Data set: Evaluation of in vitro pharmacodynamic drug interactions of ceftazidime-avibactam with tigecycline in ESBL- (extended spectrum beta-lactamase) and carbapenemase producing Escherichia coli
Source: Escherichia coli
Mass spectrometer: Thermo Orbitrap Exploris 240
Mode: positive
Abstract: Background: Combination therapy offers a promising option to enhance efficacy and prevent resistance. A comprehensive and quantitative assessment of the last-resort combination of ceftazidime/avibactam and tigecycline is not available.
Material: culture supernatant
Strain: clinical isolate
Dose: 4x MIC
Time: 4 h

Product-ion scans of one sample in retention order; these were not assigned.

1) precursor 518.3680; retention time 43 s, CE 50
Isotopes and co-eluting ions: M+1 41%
(81.070,73)
(149.044,51)
(159.065,100)
(334.276,55)
(518.375,67)

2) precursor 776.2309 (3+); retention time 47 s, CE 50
(167.963,15)
(184.362,17)
(223.064,23)
(225.043,47)
(228.401,80)
(228.433,100)
(251.422,14)
(267.000,22)
(281.053,41)
(285.011,75)
(299.063,48)
(341.017,18)
(355.070,77)
(359.028,38)
(506.630,17)
(733.826,16)

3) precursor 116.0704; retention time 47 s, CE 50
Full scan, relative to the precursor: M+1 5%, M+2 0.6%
(70.065,100)
(116.070,20)

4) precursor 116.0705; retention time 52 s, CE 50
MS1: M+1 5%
(70.065,100)
(116.071,21)

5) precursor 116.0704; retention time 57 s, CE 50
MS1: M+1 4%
(70.065,100)
(116.071,18)

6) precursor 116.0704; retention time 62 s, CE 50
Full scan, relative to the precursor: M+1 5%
(70.065,100)
(116.070,18)

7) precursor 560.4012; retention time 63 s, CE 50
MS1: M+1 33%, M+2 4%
(70.065,100)
(72.081,53)
(86.097,51)
(234.998,38)
(412.093,40)
(428.344,44)

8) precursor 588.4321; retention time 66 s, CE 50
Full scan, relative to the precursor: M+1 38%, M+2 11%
(70.065,100)
(86.096,98)
(112.141,35)
(132.115,42)

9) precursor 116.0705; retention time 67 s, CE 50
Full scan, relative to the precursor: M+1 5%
(70.065,100)
(116.070,21)

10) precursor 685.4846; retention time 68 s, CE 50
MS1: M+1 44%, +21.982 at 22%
(86.096,100)
(183.149,99)
(198.779,48)
(211.144,82)
(423.480,52)

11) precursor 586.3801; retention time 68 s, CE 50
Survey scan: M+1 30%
(70.065,9)
(72.067,7)
(79.201,8)
(81.616,7)
(86.097,53)
(108.749,7)
(126.384,7)
(228.411,100)
(242.445,8)
(248.403,8)

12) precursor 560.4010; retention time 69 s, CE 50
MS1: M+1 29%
(63.487,10)
(75.854,11)
(143.540,9)
(158.606,10)
(202.028,8)
(228.417,100)
(462.246,10)
(480.476,9)

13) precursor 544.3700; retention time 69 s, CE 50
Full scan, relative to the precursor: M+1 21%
(70.065,100)
(284.963,38)
(357.933,39)
(401.660,38)

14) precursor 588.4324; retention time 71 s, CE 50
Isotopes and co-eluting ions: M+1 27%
(70.042,71)
(70.065,77)
(86.097,79)
(122.991,73)
(300.799,91)
(446.937,100)
(509.307,86)

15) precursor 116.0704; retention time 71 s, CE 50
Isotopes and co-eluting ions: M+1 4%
(70.065,100)
(116.071,21)

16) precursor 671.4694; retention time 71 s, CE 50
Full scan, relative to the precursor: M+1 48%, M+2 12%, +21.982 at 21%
(86.097,100)
(169.134,63)
(183.148,41)
(183.216,47)
(197.129,44)
(221.995,43)
(279.291,46)
(294.123,41)
(545.800,44)
(665.409,45)

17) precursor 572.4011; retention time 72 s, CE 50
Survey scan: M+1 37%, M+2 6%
(70.065,100)
(86.096,59)
(111.055,36)
(134.029,27)
(341.078,31)
(565.915,27)

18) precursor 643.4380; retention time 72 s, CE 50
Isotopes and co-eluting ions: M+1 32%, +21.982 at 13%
(70.065,82)
(94.765,16)
(107.332,15)
(228.409,100)
(635.347,15)

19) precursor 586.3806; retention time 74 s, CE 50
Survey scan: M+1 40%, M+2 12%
(67.586,22)
(67.799,20)
(86.097,100)
(103.916,22)
(228.402,42)
(228.431,60)

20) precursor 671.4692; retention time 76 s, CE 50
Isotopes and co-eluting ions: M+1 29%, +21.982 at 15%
(86.096,100)
(157.146,60)
(169.134,74)
(331.002,61)

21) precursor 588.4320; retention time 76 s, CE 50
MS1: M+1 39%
(97.436,9)
(98.086,10)
(104.157,10)
(117.560,11)
(161.794,10)
(228.418,100)
(332.571,14)
(527.221,10)

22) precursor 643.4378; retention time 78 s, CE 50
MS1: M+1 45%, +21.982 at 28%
(70.065,56)
(72.386,29)
(73.676,30)
(78.180,27)
(97.160,27)
(103.247,30)
(228.406,100)
(228.437,45)

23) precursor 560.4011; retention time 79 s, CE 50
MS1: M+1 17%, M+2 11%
(102.049,89)
(128.987,88)
(249.129,98)
(384.682,100)

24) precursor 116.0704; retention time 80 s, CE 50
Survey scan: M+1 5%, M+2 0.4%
(70.065,100)
(116.071,19)

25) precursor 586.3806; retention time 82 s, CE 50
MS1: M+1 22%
(86.096,100)
(173.099,30)
(237.821,31)
(256.958,32)

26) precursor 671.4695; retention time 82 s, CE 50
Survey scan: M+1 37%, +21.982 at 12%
(194.113,11)
(228.427,100)
(229.284,15)

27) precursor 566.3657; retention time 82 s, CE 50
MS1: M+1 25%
(67.157,32)
(128.729,28)
(228.400,33)
(228.427,100)
(311.314,33)

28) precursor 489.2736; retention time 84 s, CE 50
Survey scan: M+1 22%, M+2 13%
(70.065,100)
(86.096,68)
(238.924,33)
(296.834,33)
(478.974,31)

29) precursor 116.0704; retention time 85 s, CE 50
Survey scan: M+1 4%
(70.065,100)
(116.070,20)

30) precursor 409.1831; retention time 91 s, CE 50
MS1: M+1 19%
(70.065,52)
(146.179,39)
(157.982,39)
(409.183,100)
